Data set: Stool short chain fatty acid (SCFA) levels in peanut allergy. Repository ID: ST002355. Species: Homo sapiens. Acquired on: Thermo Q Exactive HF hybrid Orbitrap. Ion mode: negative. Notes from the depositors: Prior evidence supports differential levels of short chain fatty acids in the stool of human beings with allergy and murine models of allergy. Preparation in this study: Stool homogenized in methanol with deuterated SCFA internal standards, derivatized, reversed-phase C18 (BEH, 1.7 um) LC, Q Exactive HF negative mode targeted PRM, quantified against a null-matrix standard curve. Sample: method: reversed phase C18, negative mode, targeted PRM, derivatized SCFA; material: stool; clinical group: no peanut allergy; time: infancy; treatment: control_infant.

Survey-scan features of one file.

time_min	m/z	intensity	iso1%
6.29	396.051	9.3e3	-
6.29	430.862	8.0e3	-
6.29	404.977	8.0e3	-
6.29	392.847	7.0e3	-
6.29	242.877	6.6e3	-
6.29	248.891	5.2e3	-
6.29	222.920	5.1e3	-
6.30	296.089	8.5e3	-
6.30	376.093	5.9e3	-
6.31	370.012	7.1e3	-
6.31	363.889	5.6e3	-
6.31	288.901	5.2e3	-
6.31	320.892	4.6e3	-
6.31	284.142	2.9e4	-
6.31	230.900	8.2e3	-
6.31	284.933	6.3e3	-
6.31	237.898	5.7e3	-
6.31	347.138	4.7e3	-
6.32	174.915	2.4e4	-
6.32	287.079	1.4e4	-
6.32	180.929	1.2e4	-
6.32	276.923	9.6e3	-
6.32	163.039	7.7e3	-
6.32	308.908	5.5e3	-
6.32	240.925	5.3e3	-
6.32	315.864	6.2e3	-
6.32	233.954	4.9e3	-
6.32	199.097	7.0e3	-
6.32	214.949	5.5e3	-
6.33	199.899	1.1e4	-
6.33	180.813	8.0e3	-
6.33	475.861	5.3e3	-
6.33	290.043	1.1e4	-
6.33	220.913	5.6e3	-
6.34	152.925	7.0e3	-
6.34	276.980	4.8e3	-
6.34	196.922	9.6e3	-
6.34	416.848	5.7e3	-
6.35	196.947	9.1e3	-
6.35	400.112	7.0e3	-
6.35	204.937	4.8e3	-
6.35	433.838	4.8e3	-
6.36	182.921	2.8e4	-
6.36	337.116	2.2e4	-
6.36	216.937	6.5e3	-
6.36	278.079	6.4e3	-
6.36	295.882	6.0e3	-
6.36	369.923	5.0e3	-
6.36	401.883	4.6e3	-
6.36	400.910	8.0e3	-
6.36	468.898	5.5e3	-
6.36	209.919	5.5e3	-
6.36	292.871	4.9e3	-
6.37	334.881	5.8e3	-
6.37	184.889	5.5e3	-
6.37	377.858	5.1e3	-
6.37	266.079	1.1e4	-
6.37	220.036	7.8e3	-
6.38	174.997	2.4e4	-
6.38	235.991	1.3e4	-
6.38	181.016	1.2e4	-
6.38	243.011	7.1e3	-
6.38	492.807	5.5e3	-
6.38	174.887	5.3e3	-
6.38	377.845	5.1e3	-
6.38	249.031	5.1e3	-
6.39	274.961	6.4e3	-
6.39	421.843	6.2e3	-
6.39	193.932	5.9e3	-
6.39	228.994	5.7e3	-
6.39	188.887	6.3e3	-
6.39	207.984	6.1e3	-
6.39	345.865	5.4e3	-
6.40	210.930	5.6e3	-
6.40	164.895	5.3e3	-
6.40	199.899	9.8e3	-
6.40	160.915	4.6e3	-
6.41	290.874	5.1e3	-
6.41	264.910	5.0e3	-
6.41	354.896	5.8e3	-
6.41	194.966	5.6e3	-
6.41	348.860	5.6e3	-
6.42	298.105	1.6e4	-
6.42	196.947	8.9e3	-
6.42	382.912	5.3e3	-
6.42	159.886	5.0e3	-
6.43	365.890	7.6e3	-
6.43	278.972	7.3e3	-
6.43	275.114	4.8e3	-
6.43	215.010	2.0e4	-
6.43	180.929	1.1e4	-
6.43	423.844	5.4e3	-
6.43	208.073	5.4e3	-
6.43	317.893	4.7e3	-
6.43	154.946	4.6e3	-
6.43	187.873	5.7e3	-
6.43	195.060	4.7e3	-
6.44	174.914	2.4e4	-
6.44	242.876	7.2e3	-
6.44	240.925	5.5e3	-
6.44	235.861	1.3e4	-
6.44	290.950	5.5e3	-
6.45	171.019	6.6e3	-
6.45	199.899	9.5e3	-
6.45	318.953	7.3e3	-
6.45	166.014	5.5e3	-
6.45	199.097	5.3e3	-
6.45	324.909	5.3e3	-
6.45	265.060	4.7e3	-
6.46	174.916	1.6e4	-
6.46	181.017	8.9e3	-
6.46	463.897	8.3e3	-
6.46	355.894	5.2e3	-
6.46	475.861	4.6e3	-
6.46	300.040	8.0e3	-
6.46	396.883	6.1e3	-
6.46	172.867	5.8e3	-
6.46	207.984	5.7e3	-
6.46	380.924	5.6e3	-
6.46	193.926	5.1e3	-
6.47	360.954	2.2e4	-
6.47	220.073	1.9e4	-
6.47	332.051	1.8e4	-
6.47	363.960	1.1e4	-
6.47	199.899	9.7e3	-
6.47	188.887	5.2e3	-
6.47	185.043	5.0e3	-
6.48	174.997	2.3e4	-
6.48	361.962	1.7e4	-
6.48	377.845	8.7e3	-
6.48	261.893	6.6e3	-
6.48	181.015	1.1e4	-
6.48	378.056	6.8e3	-
6.49	362.952	1.3e4	-
6.49	243.010	6.2e3	-
6.49	283.930	5.2e3	-
6.49	282.880	5.1e3	-
6.49	400.038	4.8e3	-
6.49	155.071	4.7e3	-
6.50	284.932	5.4e3	-
6.50	263.890	5.0e3	-
6.50	377.858	4.9e3	-
6.50	420.861	7.1e3	-
6.50	290.874	5.5e3	-
6.50	422.946	5.1e3	-
6.50	237.956	5.1e3	-
6.50	193.050	4.7e3	-
6.50	433.838	4.6e3	-
6.51	340.091	8.2e3	-
6.51	277.095	7.3e3	-
6.51	458.863	6.6e3	-
6.51	341.906	5.0e3	-
6.51	323.100	9.7e3	-
6.51	414.891	6.9e3	-
6.51	156.915	5.0e3	-
6.51	154.928	4.8e3	-
6.51	199.899	1.2e4	-
6.51	252.099	7.5e3	-
6.51	401.883	4.7e3	-
6.52	423.844	5.1e3	-
6.52	355.894	6.1e3	-
6.52	231.956	5.7e3	-
6.53	186.934	6.1e3	-
6.53	441.894	5.5e3	-
6.53	168.002	9.6e3	-
6.54	206.057	2.4e4	-
6.54	363.889	5.5e3	-
6.54	183.913	4.7e3	-
6.54	266.079	9.6e3	-
6.54	392.847	5.3e3	-
6.55	360.975	7.6e3	-
6.55	222.906	5.5e3	-
6.55	237.898	5.9e3	-
6.55	344.980	5.9e3	-
6.55	247.023	5.3e3	-
6.55	179.034	1.6e4	-
6.55	345.865	5.1e3	-
6.56	199.899	1.1e4	-
6.56	166.943	6.1e3	-
6.56	177.952	5.7e3	-
6.56	320.904	1.2e4	-
6.56	336.042	6.8e3	-
6.56	199.097	6.0e3	-
6.56	272.945	5.1e3	-
6.56	263.150	4.8e3	-
6.57	317.893	5.5e3	-
6.58	174.997	2.4e4	-
6.58	181.016	1.2e4	-
6.58	482.878	5.0e3	-
6.58	289.891	4.8e3	-
6.58	332.933	5.3e3	-
6.58	226.901	5.2e3	-
6.59	232.953	5.2e3	-
6.59	271.925	7.1e3	-
6.59	162.982	5.0e3	-
6.60	301.080	9.1e3	-
6.60	390.893	5.9e3	-
6.60	306.071	5.3e3	-
6.60	193.932	5.0e3	-
6.60	280.939	5.0e3	-
